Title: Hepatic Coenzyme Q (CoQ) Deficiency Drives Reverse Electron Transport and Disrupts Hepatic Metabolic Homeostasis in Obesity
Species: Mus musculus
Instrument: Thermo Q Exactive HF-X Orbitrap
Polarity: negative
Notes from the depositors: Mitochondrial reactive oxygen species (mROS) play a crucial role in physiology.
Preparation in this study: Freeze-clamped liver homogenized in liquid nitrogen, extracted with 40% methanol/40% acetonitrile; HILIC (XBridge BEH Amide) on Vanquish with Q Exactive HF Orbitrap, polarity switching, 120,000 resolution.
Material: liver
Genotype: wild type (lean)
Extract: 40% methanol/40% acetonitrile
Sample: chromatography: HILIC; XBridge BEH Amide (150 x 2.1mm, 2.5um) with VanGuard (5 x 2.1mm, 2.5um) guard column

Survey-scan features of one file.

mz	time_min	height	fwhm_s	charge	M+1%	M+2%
404.971	4.14	4.4e4	42	-	-	-
345.016	4.14	4.3e4	40	-	-	-
421.002	4.14	3.8e4	39	-	-	-
254.961	4.14	3.6e4	42	-	-	-
140.925	4.14	3.5e4	11	-	-	-
135.929	4.14	2.9e4	43	-	-	-
410.988	4.14	2.5e4	40	-	-	-
486.974	4.14	2.2e4	44	-	-	-
332.660	4.14	2.1e4	10	-	-	-
114.934	4.14	2.1e4	36	-	-	-
444.963	4.14	2.0e4	43	-	-	-
132.784	4.14	1.9e4	37	-	-	-
139.916	4.14	1.7e4	39	-	-	-
213.934	4.14	1.7e4	5	-	-	-
249.841	4.16	1.8e5	79	-	-	-
76.970	4.16	1.3e5	30	-	-	-
215.104	4.16	6.3e4	6	-	-	-
263.013	4.16	4.9e4	42	-	-	-
328.984	4.16	4.5e4	47	-	-	-
141.048	4.16	4.4e4	12	-	-	-
368.977	4.16	3.1e4	41	-	-	-
411.123	4.16	2.1e4	6	-	-	-
141.078	4.16	1.7e4	8	-	-	-
258.987	4.16	1.6e4	46	-	-	-
126.020	4.16	1.5e4	8	-	-	-
217.062	4.16	1.5e4	19	-	-	-
182.922	4.18	4.0e4	11	-	-	-
195.906	4.18	3.2e4	84	-	-	-
236.953	4.18	3.2e4	15	-	-	-
144.030	4.18	2.2e4	8	-	-	-
116.973	4.21	6.6e4	42	-	-	-
140.986	4.21	4.3e4	18	-	-	-
117.929	4.21	3.8e4	91	-	-	-
138.023	4.21	2.8e4	8	-	-	-
141.108	4.21	2.7e4	17	-	-	-
252.970	4.21	2.2e4	49	-	-	-
139.026	4.23	1.6e5	6	-	-	-
246.981	4.23	1.5e5	46	-	-	-
176.984	4.23	1.2e5	49	-	-	-
98.972	4.23	1.0e5	4	-	-	-
362.960	4.23	3.6e4	45	-	-	-
144.976	4.23	3.0e4	17	-	-	-
428.932	4.23	2.4e4	14	-	-	-
134.973	4.23	2.4e4	20	-	-	-
135.971	4.23	2.1e4	40	-	-	-
279.930	4.25	1.3e5	6	-	-	-
281.928	4.25	8.6e4	6	-	-	-
280.957	4.25	5.7e4	15	-	-	-
322.968	4.25	5.3e4	46	-	-	-
346.929	4.25	4.2e4	15	-	-	-
386.921	4.25	3.3e4	14	-	-	-
259.013	4.25	2.1e4	7	-	-	-
270.942	4.27	1.4e5	12	-	-	-
286.974	4.27	7.2e4	36	-	-	-
154.018	4.27	6.4e4	7	-	-	-
163.025	4.27	6.3e4	9	-	-	-
352.946	4.27	5.0e4	14	-	-	-
304.918	4.27	3.7e4	10	-	-	-
264.926	4.27	2.9e4	13	-	-	-
392.938	4.27	2.6e4	14	-	-	-
370.890	4.27	2.5e4	10	-	-	-
458.910	4.27	2.2e4	8	-	-	-
211.002	4.27	2.2e4	6	-	-	-
103.004	4.27	2.1e4	10	-	-	-
416.899	4.27	1.9e4	8	-	-	-
452.893	4.27	1.9e4	13	-	-	-
434.949	4.27	1.8e4	17	-	-	-
227.129	4.27	1.7e4	10	-	-	-
206.950	4.27	1.6e4	8	-	-	-
468.924	4.27	1.6e4	14	-	-	-
476.854	4.27	1.5e4	7	-	-	-
188.939	4.30	1.5e5	10	-	-	-
132.982	4.30	1.4e5	10	-	-	-
162.960	4.30	1.4e5	9	-	-	-
228.932	4.30	1.3e5	10	-	-	-
100.986	4.30	9.0e4	9	-	-	-
310.935	4.30	7.7e4	12	-	-	-
150.017	4.30	7.4e4	6	-	-	-
90.971	4.30	7.0e4	9	-	-	-
294.904	4.30	6.4e4	7	-	-	-
217.083	4.30	5.4e4	6	-	-	-
240.964	4.30	5.2e4	20	-	-	-
376.907	4.30	4.7e4	8	-	-	-
142.996	4.30	4.3e4	46	-	-	-
174.955	4.30	4.2e4	50	-	-	-
334.896	4.30	3.2e4	8	-	-	-
116.899	4.30	3.0e4	33	-	-	-
198.954	4.30	3.0e4	10	-	-	-
211.040	4.30	2.5e4	6	-	-	-
173.082	4.30	2.4e4	7	-	-	-
336.776	4.30	1.7e4	55	-	-	-
400.868	4.30	1.7e4	7	-	-	-
286.916	4.30	1.5e4	8	-	-	-
222.915	4.30	1.5e4	7	-	-	-
76.970	4.32	1.7e5	33	-	-	-
129.019	4.32	1.5e5	43	-	-	-
114.902	4.32	1.1e5	10	-	-	-
203.834	4.32	9.2e4	16	-	-	-
196.994	4.32	8.8e4	46	-	-	-
116.035	4.32	8.7e4	7	-	-	-
